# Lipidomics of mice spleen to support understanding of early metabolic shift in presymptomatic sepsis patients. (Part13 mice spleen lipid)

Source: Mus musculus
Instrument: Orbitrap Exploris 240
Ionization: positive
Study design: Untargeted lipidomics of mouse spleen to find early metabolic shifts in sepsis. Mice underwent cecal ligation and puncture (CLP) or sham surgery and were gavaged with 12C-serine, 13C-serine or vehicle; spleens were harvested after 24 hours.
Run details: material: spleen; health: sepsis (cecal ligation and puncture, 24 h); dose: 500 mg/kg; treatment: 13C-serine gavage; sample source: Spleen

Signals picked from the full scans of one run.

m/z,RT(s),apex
429.227,49,5.0e5
285.290,49,4.4e5
219.187,49,4.2e5
418.250,49,4.2e5
544.274,49,3.7e5
317.130,49,1.4e6
355.070,49,1.4e6
540.029,49,7.2e5
362.188,49,6.6e5
209.154,49,4.5e5
214.253,50,1.3e6
472.306,51,1.1e6
335.133,51,5.6e5
755.469,51,4.1e5
399.217,51,6.0e5
449.327,51,3.9e5
294.243,51,3.5e5
288.290,52,2.9e6
533.286,52,9.4e5
460.197,52,7.7e5
307.032,52,7.2e5
477.223,52,5.4e5
836.594,52,5.2e5
304.300,52,4.8e5
452.322,52,4.7e5
427.314,52,3.8e5
309.030,52,3.6e5
470.290,53,3.5e6
567.364,53,1.4e6
792.568,53,8.9e5
371.198,53,8.9e5
414.228,53,8.2e5
339.153,53,6.4e5
866.556,53,5.8e5
444.289,53,3.8e5
433.178,53,4.1e6
297.082,53,1.9e6
299.062,53,1.5e6
748.542,53,1.4e6
578.039,53,9.6e5
225.043,53,9.5e5
224.063,53,7.2e5
337.075,53,6.5e5
225.060,53,5.5e5
283.126,53,4.4e5
298.082,53,4.4e5
300.061,53,3.6e5
210.087,54,4.4e6
704.516,54,1.9e6
450.204,54,9.1e5
478.236,54,8.8e5
516.332,54,8.8e5
428.280,54,3.7e5
660.489,55,2.3e6
265.079,55,7.9e5
530.348,55,3.6e5
616.463,55,2.8e6
572.437,56,3.0e6
350.173,56,1.0e6
440.337,56,7.3e5
478.348,56,4.8e5
500.361,56,3.7e5
310.235,56,2.0e6
456.335,56,5.7e5
894.636,56,3.9e5
528.411,57,2.8e6
850.610,57,6.2e5
434.322,57,5.7e5
512.415,57,3.6e5
468.389,57,3.5e5
484.384,58,2.6e6
302.305,58,2.2e6
806.583,58,1.1e6
470.332,58,4.7e5
492.345,58,4.6e5
412.309,58,3.9e5
440.358,59,2.3e6
762.557,59,1.6e6
244.227,59,1.2e6
503.114,59,1.1e6
457.252,59,4.1e5
718.531,60,2.3e6
372.311,60,1.7e6
878.604,60,6.5e5
379.306,60,5.8e5
448.319,60,5.2e5
396.332,60,1.6e6
442.295,60,1.6e6
834.578,60,1.3e6
224.128,60,9.5e5
369.206,60,6.4e5
425.775,60,5.0e5
309.242,60,3.6e5
674.505,61,2.7e6
494.324,61,1.7e6
335.279,61,1.1e6
633.351,61,7.3e5
352.306,61,5.8e5
285.161,61,5.6e5
299.222,61,5.1e5
229.099,61,4.6e5
305.168,61,4.1e5
344.279,61,4.0e5
349.235,61,3.9e5
630.479,62,3.6e6
790.552,62,2.1e6
850.542,62,1.4e6
293.211,62,6.5e5
325.237,62,5.4e5
296.258,62,3.7e5
370.295,62,3.5e5
526.293,62,4.7e6
746.526,62,3.5e6
355.203,62,2.1e6
416.337,62,1.4e6
277.216,62,9.8e5
428.293,62,7.7e5
430.404,62,4.6e5
586.453,63,3.5e6
398.326,63,1.0e6
781.982,63,9.1e5
521.657,63,4.9e5
566.322,63,3.7e5
338.230,64,5.2e5
355.070,64,4.5e6
542.426,64,4.0e6
227.022,64,2.2e6
282.050,64,1.7e6
207.032,64,1.5e6
226.042,64,1.1e6
341.109,64,1.0e6
283.048,64,9.7e5
250.038,64,9.7e5
322.078,64,9.6e5
448.185,64,8.3e5
203.086,64,8.0e5
393.106,64,7.1e5
316.248,64,4.6e5
473.064,64,4.1e5
202.078,65,2.8e6
554.288,65,2.2e6
248.059,65,1.8e6
443.236,65,1.7e6
570.357,65,1.4e6
572.335,65,1.1e6
406.138,65,8.8e5
227.040,65,8.1e5
273.112,65,7.1e5
229.001,65,6.8e5
283.031,65,6.1e5
820.600,65,5.5e5
542.322,65,5.1e5
549.045,65,3.8e5
249.058,65,3.5e5
498.400,66,4.0e6
448.342,66,3.7e6
476.337,66,1.9e6
403.248,66,1.5e6
448.307,66,1.1e6
776.573,66,7.3e5
420.154,66,6.8e5
592.327,66,6.6e5
233.190,66,6.1e5
441.204,66,4.1e5
478.177,66,3.9e5
454.374,66,3.0e6
620.358,66,1.9e6
564.296,66,1.3e6
425.230,66,5.6e5
672.434,66,4.2e5
547.269,66,4.1e5
330.264,66,3.6e5
442.353,67,1.7e6
316.321,67,1.4e6
353.188,67,1.1e6
732.547,67,1.0e6
303.232,67,8.3e5
673.101,67,4.3e5
478.293,68,8.5e5
393.321,68,7.2e5
335.133,68,5.0e5
397.054,68,3.9e5
530.288,68,4.3e6
410.348,68,2.5e6
688.521,68,1.1e6
528.308,68,8.3e5
291.253,68,6.6e5
482.369,69,3.7e6
349.295,69,1.6e6
644.495,69,1.2e6
366.321,69,9.1e5
600.468,70,1.2e6
355.284,70,1.0e6
418.353,70,5.5e5
395.277,70,5.3e5
546.356,71,2.4e6
438.343,71,2.2e6
468.368,71,4.8e5
305.269,72,8.0e5
556.304,72,4.9e5
556.442,72,1.1e6
394.316,72,5.7e5
377.290,72,5.6e5
398.326,73,4.0e5
227.201,73,3.6e5
300.290,74,2.9e6
512.416,74,1.3e6
450.358,74,7.1e5
415.073,74,4.1e5
776.573,75,3.8e5
468.389,75,1.1e6
359.125,75,3.9e5
732.547,76,6.1e5
381.240,77,7.8e5
616.050,77,4.7e5
702.536,77,4.2e5
923.572,77,3.5e5
284.331,77,1.9e6
341.247,77,1.4e6
548.386,77,1.3e6
424.363,77,9.1e5
688.521,77,8.9e5
475.297,77,6.3e5
492.324,77,6.0e5
621.476,77,4.9e5
404.316,77,4.9e5
572.371,79,2.0e6
658.510,79,4.6e5
644.494,79,1.4e6
293.247,79,8.6e5
614.484,79,6.5e5
380.337,79,4.4e5
363.310,80,6.7e5
505.268,80,3.5e5
600.468,81,1.8e6
570.458,81,6.2e5
482.136,81,4.1e5
447.099,81,3.8e5
302.305,81,1.0e6
518.321,81,9.3e5
303.309,81,4.9e5
319.284,81,4.7e5
304.312,81,4.2e5
580.292,81,3.6e5
357.240,82,2.7e6
285.221,82,1.4e6
476.373,82,9.1e5
380.316,82,9.0e5
373.214,82,7.7e5
267.211,82,5.6e5
394.332,82,3.6e5
556.442,83,2.3e6
309.242,83,2.2e6
530.324,83,1.3e6
286.310,83,1.1e6
449.079,83,1.1e6
277.216,83,6.2e5
356.352,83,4.6e5
354.300,83,3.5e5
431.068,83,7.6e5
251.047,83,3.8e5
382.332,83,3.6e5
512.416,84,3.3e6
270.315,84,1.2e6
482.405,84,6.7e5
528.393,85,9.4e5
526.431,85,6.6e5
219.174,85,6.0e5
252.017,85,4.1e5
282.051,85,3.0e6
322.078,85,2.1e6
454.293,85,2.1e6
375.095,85,2.0e6
283.048,85,1.9e6
341.109,85,1.8e6
226.042,85,1.8e6
283.030,85,1.8e6
227.040,85,1.5e6
241.074,85,1.4e6
462.147,85,9.9e5
209.012,85,8.7e5
402.358,85,6.5e5
209.102,85,5.2e5
227.022,86,4.4e6
248.059,86,4.2e6
207.033,86,2.8e6
449.114,86,2.4e6
203.086,86,2.3e6
250.038,86,1.3e6
229.001,86,1.2e6
552.195,86,7.3e5
228.022,86,7.0e5
590.347,86,6.6e5
249.058,86,6.3e5
548.371,86,6.0e5
227.451,86,5.9e5
489.107,86,5.6e5
343.263,86,5.5e5
639.037,86,4.7e5
468.389,87,3.2e6
548.301,87,3.0e6
256.300,87,2.0e6
576.332,87,2.0e6
623.063,87,6.6e5
524.164,87,5.2e5
494.173,87,3.0e6
558.319,87,1.2e6
399.311,87,1.0e6
438.379,87,6.7e5
636.423,87,6.7e5
424.363,89,3.0e6
480.309,89,2.1e6
487.352,89,8.3e5
336.326,89,7.9e5
452.374,90,4.3e6
380.337,90,1.3e6
436.400,90,5.9e5
368.352,90,5.0e5
523.097,91,2.2e6
363.310,91,1.8e6
540.124,91,1.7e6
352.321,91,1.2e6
480.344,91,7.6e5
464.358,91,7.6e5
324.290,91,5.9e5
568.155,91,5.7e5
425.410,91,5.1e5
387.205,91,4.8e5
506.087,91,3.6e5
686.575,91,3.5e5
319.263,92,1.6e6
548.371,92,1.2e6
344.352,92,7.3e5
359.256,92,5.0e5
319.284,93,1.5e6
412.379,93,8.3e5
336.311,93,4.1e5
392.374,93,3.5e5
414.358,94,7.0e5
710.395,94,4.5e6
637.305,94,2.3e6
696.380,94,9.0e5
373.081,94,7.0e5
659.287,94,3.9e5
333.300,94,3.8e5
682.363,95,2.3e6
482.361,95,7.9e5
510.355,97,7.4e5
438.298,97,2.1e6
381.300,100,6.3e5
508.376,100,1.1e6
532.421,100,9.7e5
504.390,100,8.9e5
441.321,100,8.2e5
481.314,100,6.5e5
476.358,100,5.0e5
464.314,102,1.0e6
505.087,103,9.7e5
523.097,103,9.1e5
540.124,103,8.5e5
568.155,103,4.3e5
429.089,103,3.8e5
345.279,104,2.0e6
385.271,104,5.7e5
650.439,104,4.0e5
650.484,104,3.8e5
462.313,105,9.6e5
606.458,107,4.5e5
402.394,108,4.0e5
464.410,108,5.1e5
369.199,109,2.0e6
354.337,109,1.0e6
974.662,109,4.3e5
427.426,109,3.8e5
382.368,110,3.2e6
521.118,110,8.1e5
496.348,110,4.6e5
562.431,110,4.1e5
300.290,110,7.9e5
930.636,111,8.1e5
474.335,111,3.8e5
523.097,112,2.6e6
886.610,113,1.4e6
568.155,113,8.3e5
540.124,113,6.7e5
540.160,114,4.7e5
408.293,114,3.1e6
470.215,114,1.7e6
628.500,114,5.1e5
842.583,115,2.2e6
427.303,115,9.1e5
387.311,115,6.3e5
546.353,115,4.5e5
846.615,116,5.7e5
454.389,117,4.5e6
314.342,117,3.5e6
798.557,117,2.4e6
354.336,117,1.6e6
584.473,117,5.8e5
376.319,117,3.8e5
